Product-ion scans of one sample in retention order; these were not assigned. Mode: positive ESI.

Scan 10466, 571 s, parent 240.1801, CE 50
# m/e | Relative
113.0630 | 53
131.1182 | 63
132.1212 | 100
152.0387 | 72

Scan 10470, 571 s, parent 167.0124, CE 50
# m/e | Relative
84.9599 | 100
113.0228 | 27
155.9313 | 30

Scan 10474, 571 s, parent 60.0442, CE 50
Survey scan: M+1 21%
# m/e | Relative
40.7438 | 1
42.0337 | 2
43.0178 | 37
60.0443 | 100

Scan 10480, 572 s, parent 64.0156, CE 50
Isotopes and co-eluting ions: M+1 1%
# m/e | Relative
49.2334 | 100
54.1206 | 93
59.8846 | 91

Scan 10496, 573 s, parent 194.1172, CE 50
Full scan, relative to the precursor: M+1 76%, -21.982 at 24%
# m/e | Relative
58.0651 | 26
107.0493 | 23
135.0440 | 100
194.1176 | 59

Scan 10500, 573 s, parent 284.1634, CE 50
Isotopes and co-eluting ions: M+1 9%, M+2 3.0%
# m/e | Relative
88.0757 | 13
131.1183 | 11
239.1062 | 100
240.1091 | 27

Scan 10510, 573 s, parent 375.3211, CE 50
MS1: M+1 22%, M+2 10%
# m/e | Relative
78.0227 | 89
108.9781 | 82
145.9017 | 100
202.9348 | 85

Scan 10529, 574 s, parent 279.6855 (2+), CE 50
# m/e | Relative
60.0806 | 8
67.0541 | 4
70.0650 | 12
74.0457 | 2
84.0806 | 20
98.0782 | 2
120.0808 | 22
128.1071 | 4
138.0918 | 4
166.0861 | 3
173.9261 | 2
183.1491 | 15
195.1494 | 3
206.1517 | 37
206.6524 | 4
240.1706 | 4
250.1499 | 3
279.6858 | 100
306.2173 | 12
334.2123 | 3
418.3228 | 2

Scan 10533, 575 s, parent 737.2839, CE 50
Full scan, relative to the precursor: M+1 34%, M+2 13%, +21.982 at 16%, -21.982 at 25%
# m/e | Relative
157.1334 | 4
261.0878 | 100

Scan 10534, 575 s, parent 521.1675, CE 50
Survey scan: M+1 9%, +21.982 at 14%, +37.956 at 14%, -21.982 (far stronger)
# m/e | Relative
261.0886 | 6
283.0378 | 2
283.0697 | 100
286.1195 | 2
331.2152 | 3
349.2100 | 2
477.3473 | 2

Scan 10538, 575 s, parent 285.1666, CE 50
# m/e | Relative
77.9221 | 12
131.1186 | 20
240.1091 | 72
241.1014 | 100

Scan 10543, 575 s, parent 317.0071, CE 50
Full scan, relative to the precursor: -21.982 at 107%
# m/e | Relative
183.8806 | 19
222.7748 | 17
234.0628 | 18
317.0092 | 100

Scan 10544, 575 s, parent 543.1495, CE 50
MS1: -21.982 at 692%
# m/e | Relative
67.0987 | 21
226.9863 | 26
261.0876 | 43
283.0694 | 100
305.0153 | 70

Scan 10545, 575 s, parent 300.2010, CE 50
# m/e | Relative
94.5148 | 100
97.3415 | 95
126.1544 | 92

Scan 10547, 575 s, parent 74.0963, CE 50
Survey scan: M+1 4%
# m/e | Relative
46.0650 | 11
74.0963 | 100

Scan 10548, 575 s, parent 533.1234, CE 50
# m/e | Relative
235.9659 | 2
265.9769 | 3
294.0079 | 3
295.0257 | 8
296.0235 | 100
337.0497 | 7

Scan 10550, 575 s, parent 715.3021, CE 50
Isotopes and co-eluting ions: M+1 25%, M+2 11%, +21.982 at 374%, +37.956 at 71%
# m/e | Relative
88.0752 | 5
112.0998 | 2
131.1179 | 12
152.0382 | 4
239.1058 | 100

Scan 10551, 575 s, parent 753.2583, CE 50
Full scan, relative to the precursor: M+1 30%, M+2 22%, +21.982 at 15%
# m/e | Relative
277.0608 | 100
295.0640 | 4
318.0802 | 3
515.1511 | 14

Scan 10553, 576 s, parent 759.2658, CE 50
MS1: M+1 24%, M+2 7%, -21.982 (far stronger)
# m/e | Relative
261.0876 | 8
283.0285 | 2
283.0697 | 100

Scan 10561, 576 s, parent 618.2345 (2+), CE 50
# m/e | Relative
135.8706 | 25
261.0881 | 100
568.1609 | 32
644.1637 | 32
744.2735 | 32
768.4655 | 29
786.9189 | 30
849.7933 | 36

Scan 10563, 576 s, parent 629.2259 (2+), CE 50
# m/e | Relative
226.7054 | 55
261.0865 | 100
283.0743 | 60
308.3209 | 61

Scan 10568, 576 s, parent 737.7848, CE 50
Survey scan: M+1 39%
# m/e | Relative
157.1335 | 4
261.0878 | 100
262.0906 | 5

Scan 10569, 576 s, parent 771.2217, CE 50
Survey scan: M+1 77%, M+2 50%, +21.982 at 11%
# m/e | Relative
265.9765 | 3
294.0078 | 3
295.0250 | 27
296.0237 | 100
337.0527 | 5
533.1248 | 3
534.1219 | 30

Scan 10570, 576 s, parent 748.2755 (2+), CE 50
# m/e | Relative
206.7711 | 15
228.4324 | 23
261.0882 | 100
283.0694 | 97
341.5886 | 17
417.4530 | 16
544.2791 | 18
701.4048 | 17

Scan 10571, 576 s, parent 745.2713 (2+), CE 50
# m/e | Relative
151.5319 | 15
165.3499 | 15
170.6005 | 16
193.5217 | 14
261.0889 | 100
277.0626 | 43
395.3480 | 17
441.6822 | 17
824.9518 | 18

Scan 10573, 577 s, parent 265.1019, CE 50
# m/e | Relative
53.0743 | 5
85.0554 | 5
114.0723 | 21
247.0917 | 100

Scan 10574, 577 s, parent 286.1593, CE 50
# m/e | Relative
51.4996 | 33
70.6092 | 37
71.4711 | 46
100.8338 | 35
201.7571 | 33
241.1023 | 100

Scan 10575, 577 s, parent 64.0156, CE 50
# m/e | Relative
42.4212 | 100
44.1247 | 82
44.1670 | 100
45.3508 | 71
49.5752 | 87

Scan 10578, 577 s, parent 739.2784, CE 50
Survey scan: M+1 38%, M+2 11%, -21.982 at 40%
# m/e | Relative
157.1339 | 8
261.0880 | 100
262.0913 | 45
263.0849 | 45
264.0869 | 18
522.4879 | 4
545.8487 | 3
583.3140 | 3

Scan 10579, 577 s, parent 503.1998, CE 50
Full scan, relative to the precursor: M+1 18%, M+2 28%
# m/e | Relative
98.0254 | 4
100.0575 | 5
103.0359 | 5
114.0724 | 8
239.1058 | 32
247.0916 | 100
263.0851 | 11
265.0989 | 5
311.2304 | 5

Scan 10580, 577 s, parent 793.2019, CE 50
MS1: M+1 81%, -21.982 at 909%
# m/e | Relative
261.0875 | 100
296.0247 | 14
317.0077 | 34
318.0070 | 64
389.3450 | 13
556.1066 | 66
713.3936 | 14

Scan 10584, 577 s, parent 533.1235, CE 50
# m/e | Relative
266.9769 | 3
295.0285 | 10
296.0236 | 25
297.0219 | 100
338.0488 | 6

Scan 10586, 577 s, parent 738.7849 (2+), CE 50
# m/e | Relative
157.1335 | 4
261.0878 | 100
262.0908 | 36
263.0847 | 13

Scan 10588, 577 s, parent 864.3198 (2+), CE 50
# m/e | Relative
261.0875 | 100
277.0615 | 68
499.1865 | 9
534.3318 | 7
958.5612 | 5
1132.5372 | 6

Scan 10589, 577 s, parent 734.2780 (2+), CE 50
# m/e | Relative
179.6397 | 10
228.4268 | 15
239.1059 | 100
277.0518 | 50
289.5731 | 10
310.4220 | 11
365.2501 | 10
515.1515 | 83
648.7747 | 10
1213.8887 | 12

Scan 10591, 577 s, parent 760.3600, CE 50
# m/e | Relative
239.1060 | 45
261.0892 | 13
283.0699 | 100
284.0700 | 51

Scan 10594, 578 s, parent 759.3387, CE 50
# m/e | Relative
144.9730 | 2
239.1071 | 3
261.0862 | 12
283.0092 | 2
283.0695 | 100

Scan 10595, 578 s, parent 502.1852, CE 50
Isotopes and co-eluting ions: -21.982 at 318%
# m/e | Relative
64.0510 | 18
239.1062 | 28
246.0945 | 100
261.0887 | 69
262.0907 | 64
263.0853 | 82
264.0891 | 77
411.2244 | 18

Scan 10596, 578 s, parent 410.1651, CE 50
# m/e | Relative
65.8795 | 17
239.1054 | 100
302.0205 | 18

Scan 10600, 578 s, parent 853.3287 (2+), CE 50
# m/e | Relative
218.4945 | 7
239.1057 | 100
239.1334 | 11
277.0603 | 57
341.4779 | 6
515.1533 | 18
575.1599 | 7

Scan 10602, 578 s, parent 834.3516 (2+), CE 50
# m/e | Relative
150.8601 | 12
155.5800 | 9
189.8801 | 11
239.1063 | 100
1112.2395 | 10
1646.8666 | 11

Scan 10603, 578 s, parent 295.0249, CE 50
# m/e | Relative
103.0509 | 6
112.0103 | 6
221.7860 | 6
264.9787 | 7
293.0095 | 10
295.0250 | 100

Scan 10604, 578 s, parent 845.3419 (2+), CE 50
# m/e | Relative
239.1059 | 100
248.8006 | 12
249.0649 | 14
261.0873 | 87
373.4639 | 12
471.0764 | 11
1342.3933 | 17

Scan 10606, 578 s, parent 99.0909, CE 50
# m/e | Relative
40.3492 | 94
42.7072 | 69
44.2765 | 90
51.4115 | 80
52.1521 | 100
72.7302 | 85

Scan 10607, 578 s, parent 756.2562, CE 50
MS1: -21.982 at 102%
# m/e | Relative
125.0054 | 30
277.0608 | 100
278.0600 | 39
279.0595 | 100
280.0601 | 33
381.3281 | 34
528.8998 | 31

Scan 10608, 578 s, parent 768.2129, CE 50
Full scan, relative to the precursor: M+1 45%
# m/e | Relative
84.8642 | 17
149.9035 | 17
157.1351 | 23
262.0067 | 35
292.0271 | 100
293.0276 | 37
530.1229 | 54

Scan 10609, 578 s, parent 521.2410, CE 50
# m/e | Relative
181.0369 | 9
197.7792 | 10
206.7874 | 9
223.1298 | 9
270.0666 | 10
283.0694 | 100
299.9782 | 9
389.7747 | 10
390.3095 | 9

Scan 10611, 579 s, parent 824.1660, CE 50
# m/e | Relative
99.9045 | 81
108.9012 | 98
139.8934 | 83
158.8497 | 79
169.9714 | 85
181.0574 | 85
182.1804 | 77
193.8221 | 100
225.0651 | 85
240.2634 | 87
300.7642 | 77
312.1862 | 78
326.1923 | 100
362.1289 | 86
365.4412 | 80
375.3054 | 85
440.3603 | 78
450.4491 | 78
474.3183 | 77
491.6623 | 85
503.1262 | 85
515.5979 | 79
538.2828 | 80
559.3646 | 99
628.1044 | 90
650.2480 | 80
678.9001 | 87
750.0616 | 82

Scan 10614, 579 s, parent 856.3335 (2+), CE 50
# m/e | Relative
174.1796 | 16
180.7366 | 16
228.4198 | 23
234.7478 | 14
239.1068 | 25
259.5710 | 15
261.0874 | 100
288.5110 | 15
316.5565 | 16
334.2394 | 15
691.7403 | 17
1299.1013 | 16

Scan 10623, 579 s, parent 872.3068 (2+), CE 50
# m/e | Relative
158.1283 | 9
213.3363 | 8
277.0616 | 100
295.2497 | 9
320.5744 | 9
340.7364 | 11
358.0609 | 10
1213.3583 | 10

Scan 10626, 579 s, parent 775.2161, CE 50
# m/e | Relative
296.0245 | 23
297.0221 | 79
298.0219 | 17
299.0188 | 100
391.4590 | 10
535.1141 | 13
537.1183 | 41
618.4405 | 8

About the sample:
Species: Homo sapiens (uninfected)
Instrument: Thermo Orbitrap Exploris 240
Sample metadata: material: red blood cells; dose: 41 µM; time: 8 h; health: uninfected; chromatography: HILIC; Atlantis Premier BEH Z-HILIC (100 x 2.1mm, 1.7um)
Project: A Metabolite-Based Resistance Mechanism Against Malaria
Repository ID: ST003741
